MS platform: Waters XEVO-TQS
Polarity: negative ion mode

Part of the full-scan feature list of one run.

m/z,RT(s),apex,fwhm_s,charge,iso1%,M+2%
147.115,821,2.8e6,69,-,-,-
420.663,821,2.6e6,61,-,-,-
297.050,821,2.3e6,29,-,-,-
398.643,821,2.3e6,53,-,-,-
252.685,821,2.2e6,45,-,-,-
498.567,823,3.3e6,69,-,-,-
339.109,823,3.3e6,140,-,-,-
479.555,823,2.3e6,45,-,-,-
236.681,823,2.2e6,42,-,-,-
237.001,826,2.8e6,24,-,-,-
421.111,826,2.5e6,16,-,-,-
159.088,826,1.8e6,34,-,-,-
374.637,826,1.8e6,21,-,-,-
116.769,829,2.8e6,58,-,-,-
253.069,829,2.8e6,37,-,-,-
298.522,829,2.6e6,26,-,-,-
218.243,829,2.3e6,63,-,-,-
292.953,829,2.2e6,42,-,-,-
116.640,831,2.7e6,71,-,-,-
77.137,831,2.3e6,26,-,-,-
158.639,831,2.2e6,32,-,-,-
299.226,831,1.9e6,32,-,-,-
632.220,831,1.6e6,34,-,-,-
200.509,834,3.7e6,40,-,-,-
396.914,834,2.8e6,21,-,-,-
284.374,834,2.6e6,21,-,-,-
339.301,834,2.5e6,34,-,-,-
201.342,834,2.5e6,63,-,-,-
256.783,834,2.2e6,24,-,-,-
325.409,834,2.1e6,26,-,-,-
236.745,836,2.3e6,34,-,-,-
253.261,836,2.3e6,42,-,-,-
146.539,836,2.0e6,18,-,-,-
192.763,836,1.8e6,21,-,-,-
196.668,839,3.9e6,195,-,-,-
135.655,839,3.3e6,26,-,-,-
240.778,839,2.4e6,16,-,-,-
241.034,839,2.1e6,45,-,-,-
237.065,842,3.2e6,18,-,-,-
179.639,842,2.7e6,47,-,-,-
156.591,842,2.7e6,76,-,-,-
252.877,842,2.5e6,42,-,-,-
420.919,842,2.2e6,47,-,-,-
420.791,842,2.1e6,13,-,-,-
192.891,842,2.0e6,53,-,-,-
398.835,842,2.0e6,21,-,-,-
338.981,844,3.2e6,61,-,-,-
95.320,844,2.5e6,24,-,-,-
116.576,844,2.4e6,76,-,-,-
451.646,844,2.2e6,29,-,-,-
298.394,844,2.0e6,18,-,-,-
420.599,844,1.5e6,16,-,-,-
150.445,847,2.9e6,32,-,-,-
175.285,847,2.7e6,26,-,-,-
498.951,847,2.2e6,21,-,-,-
192.827,847,2.1e6,29,-,-,-
118.561,847,1.6e6,24,-,-,-
219.843,847,1.6e6,34,-,-,-
499.079,850,2.7e6,82,-,-,-
265.233,850,2.1e6,32,-,-,-
158.960,850,1.8e6,13,-,-,-
276.948,850,1.3e6,21,-,-,-
338.853,852,2.5e6,76,-,-,-
283.990,852,2.5e6,24,-,-,-
220.996,852,2.1e6,37,-,-,-
237.193,852,2.0e6,24,-,-,-
278.933,852,1.7e6,21,-,-,-
284.438,855,2.2e6,42,-,-,-
498.823,855,2.1e6,50,-,-,-
171.124,855,2.0e6,24,-,-,-
352.744,855,2.0e6,18,-,-,-
197.180,855,1.7e6,21,-,-,-
632.668,855,1.3e6,18,-,-,-
498.887,858,3.5e6,187,-,-,-
116.833,858,3.3e6,182,-,-,-
146.795,858,2.8e6,66,-,-,-
118.689,858,2.8e6,29,-,-,-
256.526,858,2.7e6,71,-,-,-
193.019,858,2.4e6,24,-,-,-
284.182,858,2.4e6,37,-,-,-
398.835,858,2.2e6,32,-,-,-
253.133,858,2.2e6,34,-,-,-
339.365,858,2.1e6,16,-,-,-
374.957,858,1.8e6,16,-,-,-
396.786,858,1.6e6,16,-,-,-
398.707,858,1.6e6,16,-,-,-
253.197,860,2.6e6,47,-,-,-
396.850,860,1.9e6,21,-,-,-
297.050,860,1.7e6,16,-,-,-
77.009,863,2.7e6,21,-,-,-
284.374,863,2.7e6,24,-,-,-
324.961,863,2.5e6,24,-,-,-
576.532,863,2.3e6,26,-,-,-
374.445,863,1.7e6,21,-,-,-
219.972,865,2.4e6,24,-,-,-
116.512,865,2.3e6,34,-,-,-
217.603,865,2.1e6,32,-,-,-
310.941,865,2.0e6,37,-,-,-
219.779,865,1.8e6,58,-,-,-
202.942,865,1.8e6,13,-,-,-
147.179,868,3.0e6,55,-,-,-
338.725,868,2.3e6,26,-,-,-
257.103,868,2.3e6,29,-,-,-
154.606,868,2.1e6,21,-,-,-
236.745,868,1.6e6,32,-,-,-
252.685,871,2.5e6,32,-,-,-
339.173,871,2.2e6,66,-,-,-
421.047,871,2.2e6,24,-,-,-
168.755,871,2.0e6,47,-,-,-
311.070,871,1.6e6,21,-,-,-
324.705,873,2.3e6,24,-,-,-
420.791,873,2.0e6,16,-,-,-
337.188,873,1.9e6,34,-,-,-
310.813,876,2.4e6,34,-,-,-
220.164,876,2.2e6,21,-,-,-
220.932,876,2.1e6,18,-,-,-
172.404,876,2.0e6,18,-,-,-
426.169,879,2.1e6,21,-,-,-
236.681,879,1.5e6,18,-,-,-
192.699,881,2.4e6,29,-,-,-
135.655,881,2.2e6,29,-,-,-
275.028,884,2.0e6,18,-,-,-
